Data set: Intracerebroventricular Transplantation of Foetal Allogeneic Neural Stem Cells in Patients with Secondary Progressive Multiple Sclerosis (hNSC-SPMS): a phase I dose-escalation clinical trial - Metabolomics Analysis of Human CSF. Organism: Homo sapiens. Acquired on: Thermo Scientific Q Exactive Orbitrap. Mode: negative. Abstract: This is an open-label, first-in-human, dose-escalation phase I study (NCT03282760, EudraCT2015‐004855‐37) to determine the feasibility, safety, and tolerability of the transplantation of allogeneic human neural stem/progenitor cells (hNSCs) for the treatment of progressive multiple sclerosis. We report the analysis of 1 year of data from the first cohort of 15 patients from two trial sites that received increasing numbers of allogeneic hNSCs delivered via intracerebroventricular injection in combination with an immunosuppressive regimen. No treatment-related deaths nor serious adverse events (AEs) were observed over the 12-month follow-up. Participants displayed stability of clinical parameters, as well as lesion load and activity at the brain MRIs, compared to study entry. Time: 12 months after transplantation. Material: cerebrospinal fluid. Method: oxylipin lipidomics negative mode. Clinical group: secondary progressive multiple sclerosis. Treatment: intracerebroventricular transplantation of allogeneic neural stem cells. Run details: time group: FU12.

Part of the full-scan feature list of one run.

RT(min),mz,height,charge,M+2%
4.02,333.1386,3.7e4,-,-
4.02,493.0693,3.5e4,-,-
4.02,335.1172,2.1e4,-,-
4.03,300.0254,2.7e5,-,-
4.03,558.0169,2.3e5,1,15
4.03,416.0016,1.4e5,1,-
4.03,687.3179,1.3e5,1,-
4.03,138.0260,1.2e5,-,-
4.03,239.0232,9.9e4,-,-
4.03,225.1106,6.7e4,-,-
4.03,458.9684,4.6e4,-,-
4.03,353.0491,4.1e4,-,-
4.03,269.1510,3.4e4,-,-
4.03,455.9856,3.2e4,-,-
4.03,119.0601,2.7e4,-,-
4.03,427.0321,2.4e4,-,-
4.03,341.1786,2.3e4,-,-
4.03,430.3172,2.2e4,-,-
4.03,459.0022,2.0e4,-,-
4.03,301.0409,2.9e5,-,-
4.03,316.0574,2.2e5,-,-
4.03,381.0536,1.8e5,1,31
4.03,133.0678,1.5e5,-,-
4.03,680.0760,1.1e5,1,34
4.03,296.5179,1.0e5,-,-
4.03,159.0084,8.8e4,-,-
4.03,413.0029,8.4e4,1,41
4.03,277.1442,6.5e4,-,-
4.03,313.5039,5.0e4,-,-
4.03,264.9833,4.9e4,-,-
4.03,343.0527,4.4e4,-,-
4.03,744.1404,4.2e4,-,-
4.03,456.9678,4.1e4,-,-
4.03,157.1223,3.7e4,-,-
4.03,457.9690,3.5e4,-,-
4.03,361.0633,2.9e4,-,-
4.03,179.0738,2.6e4,-,-
4.03,351.2511,2.3e4,-,-
4.03,153.0570,2.1e4,-,-
4.03,212.1287,2.1e4,-,-
4.03,454.0068,2.0e4,-,-
4.03,102.9309,2.0e4,-,-
4.03,579.9993,1.9e4,-,-
4.03,174.0011,1.9e4,-,-
4.04,297.5822,2.0e5,1,-
4.04,312.5061,1.7e5,-,-
4.04,317.0544,1.6e5,-,-
4.04,391.2698,7.7e4,-,-
4.04,451.0226,7.6e4,1,-
4.04,313.4949,7.5e4,-,-
4.04,281.0154,6.0e4,-,-
4.04,314.4892,4.5e4,-,-
4.04,118.9256,4.2e4,-,-
4.04,287.2223,4.0e4,-,-
4.04,482.9908,3.1e4,-,-
4.04,455.9691,3.1e4,-,-
4.04,403.1103,3.0e4,-,-
4.04,236.9119,2.6e4,-,-
4.04,403.0484,2.2e4,-,-
4.04,179.0817,2.2e4,-,-
4.04,433.0119,2.1e4,-,-
4.04,148.9791,2.0e4,-,-
4.04,312.4960,1.9e5,-,-
4.04,296.5087,9.7e4,-,-
4.04,435.2959,8.5e4,1,-
4.04,458.0009,7.6e4,-,-
4.04,525.0409,3.7e4,-,-
4.05,223.3755,7.0e4,-,-
4.05,380.2810,6.1e4,-,-
4.05,239.4453,3.5e4,-,-
4.05,142.0498,2.0e4,-,-
4.05,647.3436,2.7e4,-,-
4.05,573.1092,2.5e4,-,-
4.05,190.0978,2.0e4,-,-
4.06,222.6835,3.8e4,-,-
4.06,481.3646,2.6e4,-,-
4.06,231.9315,2.3e4,-,-
4.06,645.1304,2.3e4,-,-
4.07,495.0489,2.3e5,1,28
4.07,449.0432,1.3e5,1,26
4.07,485.0197,3.3e4,-,-
4.07,541.0369,2.5e4,-,-
4.07,393.1047,3.0e4,-,-
4.07,238.6725,2.5e4,-,-
4.08,428.3014,3.4e4,-,-
4.10,277.1809,5.4e4,-,-
4.10,371.2441,5.1e4,-,-
4.10,315.1811,4.5e4,-,-
4.10,215.1648,1.0e5,1,-
4.10,569.1713,7.8e4,-,-
4.10,209.0122,6.5e4,-,-
4.10,302.0223,3.1e4,-,-
4.11,301.0232,2.3e5,-,-
4.11,425.0535,1.1e5,1,44
4.11,301.0058,9.8e4,-,-
4.11,255.1602,8.7e4,-,-
4.11,315.0216,7.4e4,-,-
4.11,375.0415,6.9e4,-,-
4.11,323.1476,2.8e4,-,-
4.11,309.2069,1.9e4,-,-
4.11,302.0054,1.9e4,-,-
4.12,285.2072,1.6e5,1,-
4.12,419.0509,1.1e5,1,21
4.12,747.3757,8.8e4,1,-
4.12,432.0327,6.4e4,-,-
4.12,247.1702,6.2e4,-,-
4.12,303.9886,3.9e4,-,-
4.12,367.0140,3.7e4,-,-
4.12,329.0735,4.0e4,-,-
4.12,307.1894,3.0e4,-,-
4.13,391.2855,8.3e4,1,-
4.13,525.0414,4.8e4,-,-
4.13,239.4460,2.1e4,-,-
4.13,283.2282,2.0e4,-,-
4.14,315.2541,6.7e4,1,-
4.14,431.3176,3.4e4,-,-
4.14,222.6827,2.2e4,-,-
4.14,412.3071,7.0e4,1,-
4.14,229.1805,4.7e4,-,-
4.14,315.1346,2.8e4,-,-
4.14,405.1065,2.3e4,-,-
4.14,127.0386,2.2e4,-,-
4.15,475.3066,1.7e5,1,-
4.15,497.2888,1.1e5,1,-
4.15,393.1510,7.4e4,-,-
4.15,300.2182,4.0e4,-,-
4.15,465.2776,3.4e4,-,-
4.15,387.1339,2.3e4,-,-
4.15,487.2598,2.2e4,-,-
4.16,277.1446,7.3e4,-,-
4.16,311.0630,4.3e4,-,-
4.16,323.1863,2.9e4,-,-
4.16,499.0722,2.8e4,-,-
4.16,220.1466,2.3e4,-,-
4.17,387.2390,6.5e4,-,-
4.18,503.0309,2.7e5,1,52
4.18,513.0593,2.6e5,1,23
4.18,304.9644,1.6e5,-,-
4.18,423.0095,1.6e5,1,18
4.18,232.9244,7.5e4,-,-
4.18,495.0490,6.4e4,1,21
4.18,557.0855,5.8e4,1,-
4.18,627.0368,5.4e4,1,-
4.18,512.9785,4.9e4,-,-
4.18,350.9698,4.1e4,-,-
4.18,434.9625,3.6e4,-,-
4.18,305.9636,3.4e4,-,-
4.18,347.0114,3.1e4,-,-
4.18,274.9719,3.1e4,-,-
4.18,507.0278,2.7e4,-,-
4.18,380.9967,2.5e4,-,-
4.18,530.0498,2.3e4,-,-
4.18,581.0474,2.2e4,-,-
4.18,375.1460,7.3e4,-,-
4.18,199.1697,4.4e4,-,-
4.18,313.1815,2.3e4,-,-
4.20,385.3076,2.2e4,-,-
4.21,271.2280,1.4e5,1,-
4.21,249.9781,3.4e4,-,-
4.21,391.2706,2.6e4,-,-
4.21,795.3760,2.5e4,1,-
4.22,435.0822,7.5e4,1,16
4.22,302.0230,3.2e4,-,-
4.22,479.1083,2.3e4,-,-
4.22,301.0232,2.6e5,-,-
4.22,425.0535,1.6e5,1,58
4.22,222.6796,8.4e4,-,-
4.22,223.3744,6.5e4,-,-
4.22,367.0139,3.1e4,-,-
4.22,269.0342,1.9e4,-,-
4.23,283.0860,7.7e4,-,-
4.23,291.0161,7.7e4,-,-
4.23,349.0554,7.1e4,1,50
4.23,226.9867,6.0e4,-,-
4.23,233.0281,4.4e4,-,-
4.23,439.0538,2.8e4,-,-
4.23,502.0697,2.8e4,-,-
4.23,381.0537,2.0e4,-,-
4.24,333.1365,1.7e5,1,-
4.24,323.1066,4.5e4,-,-
4.24,202.9390,2.0e4,-,-
4.24,383.2417,1.9e5,1,-
4.24,173.0298,2.1e4,-,-
4.25,299.1490,6.7e4,1,-
4.25,243.1966,4.5e4,-,-
4.25,373.2127,3.2e4,-,-
4.25,451.2297,2.8e4,-,-
4.25,414.3230,2.8e4,-,-
4.25,351.2311,2.1e4,-,-
4.26,559.3853,6.7e4,1,-
4.26,313.2385,7.4e4,1,-
4.26,284.9743,4.7e4,-,-
4.27,445.0848,2.4e5,1,26
4.27,499.0721,1.5e5,1,60
4.27,509.1004,9.7e4,1,-
4.27,463.0957,8.8e4,1,19
4.27,553.1271,3.2e4,-,-
4.27,389.2547,2.3e4,-,-
4.27,130.9825,2.1e4,-,-
4.28,393.1049,2.0e4,-,-
4.29,419.0509,3.0e5,1,20
4.29,527.0207,2.7e5,1,32
4.29,298.1565,2.2e5,1,-
4.29,375.0246,1.1e5,1,17
4.29,436.9705,7.9e4,1,-
4.29,573.0263,6.3e4,1,-
4.29,409.0219,6.2e4,1,47
4.29,595.0086,3.4e4,-,-
4.29,562.9973,3.2e4,-,-
4.29,377.0388,3.1e4,-,-
4.29,441.0329,2.5e4,-,-
4.29,365.2309,2.4e4,-,-
4.29,564.9950,2.0e4,-,-
4.30,297.2436,2.7e5,1,-
4.30,311.2230,1.1e5,1,-
4.30,365.1405,8.4e4,1,-
4.30,299.2231,4.6e4,-,-
4.30,171.1381,3.3e4,-,-
4.30,239.1265,2.1e4,-,-
4.30,167.0192,1.7e5,-,-
4.30,485.0199,3.6e4,1,50
4.30,195.0144,2.6e4,-,-
4.30,364.2858,2.1e4,-,-
4.31,282.9949,8.8e4,-,-
4.31,307.0472,3.7e4,-,-
4.31,365.0347,2.5e4,-,-
4.31,374.3274,2.3e4,-,-
4.32,433.0120,2.8e4,-,-
4.32,479.0173,2.0e4,-,-
4.33,525.0411,3.0e4,-,-
4.33,472.3393,2.9e4,-,-
4.33,300.0255,2.3e5,-,-
4.33,415.3178,1.0e5,1,-
4.33,312.4962,8.7e4,-,-
4.33,223.3759,5.3e4,-,-
4.33,425.0536,5.1e4,1,61
4.33,403.1104,4.5e4,-,-
4.33,243.0356,3.8e4,-,-
4.33,558.0169,3.4e4,-,-
4.33,292.9951,2.8e4,-,-
4.33,359.7952,2.6e4,-,-
4.33,183.0767,2.3e4,-,-
4.33,227.1285,2.2e4,-,-
4.33,353.0490,2.2e4,-,-
4.33,363.0772,2.1e4,-,-
4.33,201.9403,1.9e4,-,-
4.34,317.0715,1.7e5,-,-
4.34,301.0232,1.6e5,-,-
4.34,313.6576,1.5e5,1,13
4.34,312.5059,8.8e4,-,-
4.34,627.1646,8.1e4,1,-
4.34,269.0340,7.3e4,-,-
4.34,242.0379,6.6e4,-,-
4.34,381.0536,5.4e4,1,27
4.34,586.3153,3.2e4,-,-
4.34,222.6835,3.1e4,-,-
4.34,416.0020,2.5e4,-,-
4.34,313.5041,2.4e4,-,-
4.34,239.4455,2.2e4,-,-
4.34,413.0032,2.1e4,-,-
4.35,463.0592,1.1e5,1,22
4.35,517.0461,6.6e4,1,52
4.35,459.0071,5.4e4,1,-
4.35,437.0246,3.3e4,-,-
4.35,291.1607,3.1e4,-,-
4.35,318.9801,2.9e4,-,-
4.35,527.0754,2.0e4,-,-
4.35,299.2589,4.3e4,-,-
4.35,411.2694,3.0e4,-,-
4.35,456.3445,2.2e4,-,-
4.35,227.2014,2.0e4,-,-
4.36,409.2726,9.9e4,-,-
4.36,435.2963,2.5e4,-,-
4.36,127.0383,2.1e4,-,-
4.37,521.0826,1.6e5,1,24
4.37,585.0987,6.2e4,1,40
4.37,575.0702,4.1e4,1,65
4.37,407.2571,1.2e5,-,-
4.37,226.9866,3.5e4,-,-
4.37,409.2540,3.4e4,-,-
4.37,313.1640,2.2e4,-,-
4.39,279.1634,1.7e5,-,-
4.39,632.0361,1.5e5,1,-
4.39,487.0221,8.1e4,-,-
4.39,118.9584,4.3e4,-,-
4.39,137.0263,2.8e5,-,-
4.39,133.9846,2.6e5,-,-
4.39,224.0314,1.9e5,-,-
4.39,152.9671,1.4e5,-,-
4.39,427.0676,1.4e5,-,-
4.39,164.5867,1.3e5,-,-
4.39,179.0190,1.2e5,-,-
4.39,136.9720,1.0e5,-,-
4.39,358.9932,7.2e4,-,-
4.39,195.0144,7.1e4,-,-
4.39,491.1447,4.8e4,-,-
4.40,147.0293,2.8e5,-,-
4.40,153.0019,2.0e5,-,-
4.40,168.0189,1.8e5,-,-
4.40,193.0351,1.2e5,-,-
4.40,376.0418,1.2e5,-,-
4.40,132.9761,1.0e5,-,-
4.40,277.1842,8.6e4,-,-
4.40,233.0279,7.9e4,-,-
4.40,455.0720,7.8e4,-,-
4.40,213.0249,7.8e4,-,-
4.40,213.0424,7.1e4,-,-
4.40,155.0815,5.7e4,-,-
4.40,136.0467,4.8e4,-,-
4.40,360.9728,4.5e4,-,-
4.41,165.8159,1.4e5,-,-
4.41,477.1288,1.3e5,-,-
4.41,240.0636,1.1e5,-,-
4.41,212.0452,9.4e4,-,-
4.41,166.8101,8.9e4,-,-
4.41,162.0189,6.8e4,-,-
4.41,164.5880,6.5e4,-,-
4.41,156.9800,6.2e4,-,-
4.41,358.0135,5.2e4,-,-
4.41,267.9638,3.6e4,-,-
4.41,393.1044,5.5e4,-,-
4.42,407.2565,4.2e4,-,-
4.42,447.0817,7.2e4,-,-
4.42,729.3644,6.8e4,-,-
4.42,323.2201,4.8e4,-,-
4.43,221.1542,2.6e5,-,-
4.43,250.1446,1.4e5,-,-
4.43,378.2763,6.3e4,-,-
4.43,451.0228,3.8e4,-,-
4.43,658.1586,3.2e4,-,-
4.43,137.0263,1.3e5,-,-
4.43,349.2359,6.0e4,-,-
4.43,583.1385,5.5e4,-,-
4.43,173.1172,3.9e4,-,-
4.43,215.0093,3.7e4,-,-
4.43,266.1511,3.7e4,-,-
4.43,414.3226,3.7e4,-,-
4.43,141.0658,3.5e4,-,-
4.43,201.0375,3.1e4,-,-
4.43,291.1601,2.2e4,-,-
4.43,289.9370,2.1e4,-,-
4.43,283.2280,2.1e4,-,-
4.44,153.0660,2.8e4,-,-
4.44,303.9888,2.6e4,-,-
4.44,379.2687,2.5e4,-,-
4.44,148.0507,2.3e4,-,-
4.44,357.0138,1.4e5,-,-
4.44,635.0371,8.1e4,1,89
4.44,731.1774,3.1e4,-,-
4.44,270.2157,2.9e4,-,-
4.44,541.0359,2.5e4,-,-
4.45,645.0660,1.9e5,1,38
4.45,523.0615,6.8e4,1,-
4.45,123.0551,5.1e4,-,-
4.45,138.0549,3.9e4,-,-
4.45,583.4329,1.1e5,1,-
4.45,151.0501,3.3e4,-,-
4.45,141.0546,2.1e4,-,-
4.46,419.9587,5.8e4,-,-
4.47,465.0923,2.2e5,1,-
4.47,171.0265,1.1e5,-,-
4.47,390.2658,8.9e4,-,-
4.47,244.9972,7.1e4,-,-
4.47,347.1505,7.1e4,-,-
4.47,146.9819,6.9e4,-,-
4.47,128.9583,6.0e4,-,-
4.47,530.0038,4.2e4,-,-
4.47,185.0422,3.1e4,-,-
4.47,453.0368,2.9e5,1,-
4.47,232.9244,2.9e5,-,-
4.47,347.0116,2.8e5,-,-
4.47,452.0722,2.3e5,1,-
4.47,761.1503,2.2e5,1,32
4.47,477.0931,2.1e5,-,-
4.47,346.0307,2.1e5,-,-
4.47,350.9705,2.0e5,1,-
4.47,226.9864,2.0e5,-,-
4.47,503.0689,2.0e5,1,25
4.47,360.0832,1.9e5,-,-
4.47,491.9987,1.9e5,-,-
4.47,434.1335,1.8e5,-,-
4.47,689.1110,1.7e5,1,49
4.47,492.9980,1.6e5,1,-
4.47,301.0055,1.5e5,-,-
4.47,305.9636,1.4e5,-,-
4.47,274.9716,1.3e5,-,-
4.47,507.1390,1.3e5,1,-
4.47,306.9612,1.2e5,-,-
4.47,491.0899,1.2e5,-,-
4.47,487.0543,1.1e5,-,-
4.47,478.0905,1.1e5,-,-
4.47,488.1078,1.1e5,-,-
4.47,483.0600,1.1e5,-,-
4.47,473.0293,9.6e4,-,-
4.47,717.1050,9.5e4,-,-
4.47,469.0434,9.0e4,-,-
4.47,718.1061,8.9e4,-,-
4.47,266.9629,7.9e4,-,-
4.47,525.0542,7.8e4,-,-
4.47,634.0151,7.8e4,-,-
